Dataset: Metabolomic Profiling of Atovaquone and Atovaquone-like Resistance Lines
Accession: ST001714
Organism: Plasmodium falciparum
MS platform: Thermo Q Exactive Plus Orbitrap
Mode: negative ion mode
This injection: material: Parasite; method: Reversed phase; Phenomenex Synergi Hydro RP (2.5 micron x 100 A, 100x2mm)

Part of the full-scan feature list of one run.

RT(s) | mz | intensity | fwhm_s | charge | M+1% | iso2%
1127 | 563.407 | 5.4e4 | 7 | - | - | -
1127 | 556.397 | 5.2e4 | 26 | - | - | -
1127 | 483.381 | 5.1e4 | 11 | - | - | -
1127 | 487.376 | 5.1e4 | 6 | - | - | -
1128 | 250.218 | 1.9e5 | 5 | - | - | -
1128 | 345.240 | 1.8e5 | 11 | - | - | -
1128 | 577.434 | 1.4e5 | 5 | - | - | -
1128 | 299.198 | 1.1e5 | 10 | - | - | -
1128 | 380.207 | 7.9e4 | 23 | - | - | -
1128 | 387.323 | 7.6e4 | 18 | - | - | -
1128 | 473.360 | 6.1e4 | 7 | - | - | -
1128 | 368.208 | 5.6e4 | 53 | - | - | -
1128 | 437.339 | 5.2e4 | 13 | - | - | -
1128 | 253.156 | 4.7e4 | 12 | - | - | -
1128 | 524.407 | 2.1e5 | 5 | 1 | 33 | -
1128 | 633.460 | 1.2e5 | 5 | 1 | 39 | -
1128 | 610.444 | 1.1e5 | 8 | 1 | 35 | -
1128 | 598.444 | 9.8e4 | 6 | - | - | -
1128 | 609.413 | 8.7e4 | 6 | - | - | -
1128 | 557.381 | 7.8e4 | 5 | - | - | -
1128 | 597.413 | 6.5e4 | 9 | - | - | -
1128 | 582.485 | 6.3e4 | 6 | - | - | -
1128 | 608.428 | 6.0e4 | 36 | - | - | -
1128 | 594.449 | 5.9e4 | 12 | - | - | -
1128 | 595.433 | 5.8e4 | 14 | - | - | -
1128 | 370.308 | 5.6e4 | 7 | - | - | -
1128 | 267.172 | 5.6e4 | 9 | - | - | -
1128 | 403.231 | 5.0e4 | 6 | - | - | -
1128 | 522.391 | 4.9e4 | 6 | - | - | -
1129 | 372.220 | 2.8e5 | 6 | 1 | 18 | 21
1129 | 392.206 | 2.5e5 | 6 | 1 | 24 | -
1129 | 508.376 | 1.8e5 | 7 | 1 | 33 | -
1129 | 308.187 | 1.7e5 | 12 | 1 | 22 | -
1129 | 561.402 | 1.4e5 | 7 | 1 | 35 | -
1129 | 621.413 | 1.3e5 | 5 | - | - | -
1129 | 501.355 | 1.0e5 | 6 | - | - | -
1129 | 592.433 | 1.0e5 | 5 | 1 | 38 | -
1129 | 459.344 | 9.5e4 | 10 | - | - | -
1129 | 569.381 | 8.5e4 | 6 | - | - | -
1129 | 526.422 | 8.3e4 | 8 | - | - | -
1129 | 645.460 | 8.1e4 | 5 | - | - | -
1129 | 575.368 | 7.8e4 | 5 | - | - | -
1129 | 367.224 | 7.8e4 | 33 | - | - | -
1129 | 512.407 | 6.6e4 | 5 | - | - | -
1129 | 339.265 | 4.8e4 | 12 | - | - | -
1129 | 416.227 | 2.8e5 | 7 | 1 | 20 | -
1129 | 279.208 | 2.7e5 | 8 | 1 | 17 | -
1129 | 318.192 | 2.3e5 | 6 | 1 | 30 | -
1129 | 457.402 | 2.1e5 | 23 | - | - | -
1129 | 537.355 | 2.1e5 | 6 | 1 | 33 | -
1129 | 317.200 | 1.9e5 | 6 | - | - | -
1129 | 299.270 | 1.5e5 | 7 | - | - | -
1129 | 415.231 | 1.4e5 | 6 | - | - | -
1129 | 301.250 | 1.4e5 | 6 | - | - | -
1129 | 485.324 | 1.3e5 | 6 | - | - | -
1129 | 720.529 | 1.1e5 | 5 | 1 | 41 | -
1129 | 566.417 | 9.0e4 | 19 | - | - | -
1129 | 389.245 | 8.7e4 | 6 | - | - | -
1129 | 345.276 | 8.4e4 | 16 | - | - | -
1129 | 269.224 | 7.3e4 | 7 | - | - | -
1129 | 346.179 | 7.2e4 | 6 | - | - | -
1129 | 567.402 | 7.0e4 | 8 | - | - | -
1129 | 305.201 | 6.8e4 | 5 | - | - | -
1129 | 295.175 | 6.1e4 | 9 | - | - | -
1129 | 406.190 | 5.9e4 | 5 | - | - | -
1129 | 499.376 | 5.8e4 | 19 | - | - | -
1129 | 297.047 | 5.8e4 | 5 | - | - | -
1129 | 559.337 | 5.7e4 | 5 | - | - | -
1129 | 371.224 | 5.4e4 | 4 | - | - | -
1129 | 429.333 | 5.3e4 | 18 | - | - | -
1129 | 397.235 | 5.2e4 | 24 | - | - | -
1129 | 420.222 | 5.1e4 | 3 | - | - | -
1129 | 400.234 | 4.9e4 | 12 | - | - | -
1129 | 555.366 | 4.7e4 | 8 | - | - | -
1129 | 313.166 | 4.7e4 | 5 | - | - | -
1130 | 357.276 | 3.2e5 | 7 | 1 | 18 | -
1130 | 335.234 | 1.0e5 | 20 | - | - | -
1130 | 254.213 | 5.9e4 | 16 | - | - | -
1130 | 369.312 | 5.0e4 | 29 | - | - | -
1131 | 434.310 | 1.4e5 | 6 | - | - | -
1131 | 319.216 | 1.8e5 | 6 | - | - | -
1131 | 332.271 | 6.4e4 | 5 | - | - | -
1132 | 294.171 | 2.9e5 | 10 | - | - | -
1132 | 433.314 | 7.4e4 | 5 | - | - | -
1132 | 375.229 | 6.5e4 | 6 | - | - | -
1132 | 321.213 | 6.3e4 | 6 | - | - | -
1132 | 325.202 | 5.7e4 | 5 | - | - | -
1132 | 612.533 | 5.2e4 | 5 | - | - | -
1132 | 594.522 | 5.2e4 | 3 | - | - | -
1132 | 555.475 | 5.0e4 | 9 | - | - | -
1132 | 423.360 | 4.8e4 | 4 | - | - | -
1132 | 564.438 | 1.1e5 | 8 | 1 | 35 | -
1132 | 321.255 | 7.1e4 | 10 | - | - | -
1133 | 346.260 | 1.4e5 | 14 | - | - | -
1133 | 400.282 | 6.3e4 | 9 | - | - | -
1133 | 539.443 | 5.7e4 | 4 | - | - | -
1133 | 408.279 | 5.1e4 | 5 | - | - | -
1134 | 444.973 | 2.8e5 | 6 | - | - | -
1134 | 394.294 | 2.4e5 | 7 | 1 | 19 | -
1134 | 337.286 | 2.3e5 | 8 | 1 | 24 | -
1134 | 418.316 | 2.3e5 | 6 | 1 | 22 | -
1134 | 362.255 | 1.8e5 | 8 | 1 | 21 | -
1134 | 332.244 | 1.7e5 | 6 | - | - | -
1134 | 373.312 | 1.6e5 | 6 | - | - | -
1134 | 382.280 | 1.1e5 | 8 | - | - | -
1134 | 417.319 | 9.2e4 | 6 | - | - | -
1134 | 295.155 | 7.7e4 | 6 | - | - | -
1134 | 497.396 | 6.3e4 | 39 | - | - | -
1134 | 372.312 | 5.3e4 | 5 | - | - | -
1134 | 541.459 | 2.4e5 | 5 | 1 | 35 | -
1134 | 373.263 | 2.0e5 | 7 | 1 | 29 | 36
1134 | 299.187 | 5.5e4 | 8 | - | - | -
1135 | 395.328 | 3.2e5 | 6 | 1 | 29 | -
1135 | 264.137 | 1.3e5 | 7 | - | - | -
1135 | 607.506 | 1.2e5 | 5 | - | - | -
1135 | 526.459 | 8.7e4 | 12 | - | - | -
1135 | 303.037 | 4.8e4 | 5 | - | - | -
1135 | 371.328 | 4.8e4 | 7 | - | - | -
1135 | 436.307 | 4.7e4 | 5 | - | - | -
1135 | 275.187 | 2.2e5 | 9 | - | - | -
1135 | 521.360 | 1.9e5 | 8 | - | - | -
1135 | 483.344 | 1.2e5 | 19 | 1 | 33 | -
1135 | 577.423 | 1.1e5 | 13 | - | - | -
1135 | 330.184 | 9.0e4 | 7 | - | - | -
1135 | 309.255 | 7.6e4 | 8 | - | - | -
1135 | 608.499 | 6.1e4 | 5 | - | - | -
1135 | 454.318 | 5.8e4 | 6 | - | - | -
1136 | 385.235 | 6.3e4 | 56 | - | - | -
1136 | 332.223 | 5.8e4 | 19 | - | - | -
1136 | 521.396 | 2.3e5 | 4 | 1 | 30 | -
1136 | 382.260 | 1.5e5 | 8 | - | - | -
1136 | 496.365 | 1.1e5 | 4 | - | - | -
1136 | 451.318 | 1.1e5 | 8 | - | - | -
1136 | 620.465 | 8.9e4 | 6 | - | - | -
1136 | 481.401 | 8.1e4 | 7 | - | - | -
1136 | 410.328 | 8.1e4 | 5 | - | - | -
1136 | 551.479 | 7.9e4 | 6 | - | - | -
1136 | 533.432 | 7.3e4 | 4 | - | - | -
1136 | 336.180 | 7.3e4 | 6 | - | - | -
1136 | 381.313 | 6.5e4 | 30 | - | - | -
1136 | 549.391 | 6.4e4 | 9 | - | - | -
1136 | 371.263 | 5.8e4 | 8 | - | - | -
1136 | 391.274 | 5.3e4 | 8 | - | - | -
1136 | 335.169 | 5.2e4 | 6 | - | - | -
1136 | 551.443 | 5.1e4 | 4 | - | - | -
1137 | 399.250 | 2.9e5 | 8 | 1 | 21 | -
1137 | 323.234 | 2.4e5 | 14 | - | - | -
1137 | 368.244 | 2.3e5 | 23 | - | - | -
1137 | 267.160 | 2.1e5 | 14 | - | - | -
1137 | 408.312 | 2.0e5 | 6 | 1 | 24 | -
1137 | 525.391 | 1.8e5 | 6 | - | - | -
1137 | 550.386 | 1.8e5 | 11 | 1 | 41 | -
1137 | 426.323 | 1.8e5 | 7 | 1 | 31 | -
1137 | 384.312 | 1.7e5 | 13 | 1 | 23 | 70
1137 | 537.391 | 1.7e5 | 6 | - | - | -
1137 | 538.386 | 1.5e5 | 8 | - | - | -
1137 | 320.200 | 1.2e5 | 17 | - | - | -
1137 | 649.455 | 9.9e4 | 6 | - | - | -
1137 | 582.412 | 9.0e4 | 8 | - | - | -
1137 | 507.380 | 8.7e4 | 6 | - | - | -
1137 | 535.375 | 8.1e4 | 9 | - | - | -
1137 | 520.376 | 7.9e4 | 7 | - | - | -
1137 | 593.490 | 7.8e4 | 6 | - | - | -
1137 | 360.201 | 7.6e4 | 10 | - | - | -
1137 | 567.474 | 7.6e4 | 7 | - | - | -
1137 | 565.423 | 7.5e4 | 9 | - | - | -
1137 | 564.401 | 7.4e4 | 9 | - | - | -
1137 | 539.406 | 7.4e4 | 10 | - | - | -
1137 | 458.313 | 7.1e4 | 9 | - | - | -
1137 | 512.379 | 6.4e4 | 32 | - | - | -
1137 | 424.355 | 6.3e4 | 12 | - | - | -
1137 | 467.349 | 6.1e4 | 15 | - | - | -
1137 | 440.302 | 6.0e4 | 20 | - | - | -
1137 | 551.406 | 5.7e4 | 8 | - | - | -
1137 | 278.143 | 5.6e4 | 3 | - | - | -
1137 | 413.274 | 5.4e4 | 5 | - | - | -
1137 | 512.360 | 5.3e4 | 4 | - | - | -
1137 | 465.333 | 5.0e4 | 8 | - | - | -
1137 | 359.227 | 4.9e4 | 26 | - | - | -
1137 | 596.464 | 4.8e4 | 8 | - | - | -
1137 | 455.277 | 4.8e4 | 5 | - | - | -
1138 | 359.211 | 7.4e4 | 11 | - | - | -
1138 | 424.307 | 6.9e4 | 16 | - | - | -
1138 | 412.307 | 4.7e4 | 7 | - | - | -
1139 | 285.218 | 1.5e5 | 37 | - | - | -
1139 | 434.266 | 1.4e5 | 6 | - | - | -
1139 | 308.235 | 1.2e5 | 6 | - | - | -
1139 | 554.417 | 7.2e4 | 27 | - | - | -
1139 | 323.271 | 6.5e4 | 6 | - | - | -
1139 | 334.179 | 5.7e4 | 18 | - | - | -
1139 | 324.238 | 5.1e4 | 10 | - | - | -
1139 | 276.197 | 5.0e4 | 5 | - | - | -
1139 | 253.145 | 1.9e5 | 5 | - | - | -
1139 | 456.017 | 1.2e5 | 6 | - | - | -
1139 | 374.245 | 6.7e4 | 5 | - | - | -
1139 | 542.417 | 6.6e4 | 7 | - | - | -
1139 | 303.229 | 6.1e4 | 5 | - | - | -
1140 | 522.355 | 3.4e5 | 11 | 1 | 29 | -
1140 | 407.255 | 2.4e5 | 7 | 1 | 23 | -
1140 | 372.239 | 2.0e5 | 24 | 1 | 22 | -
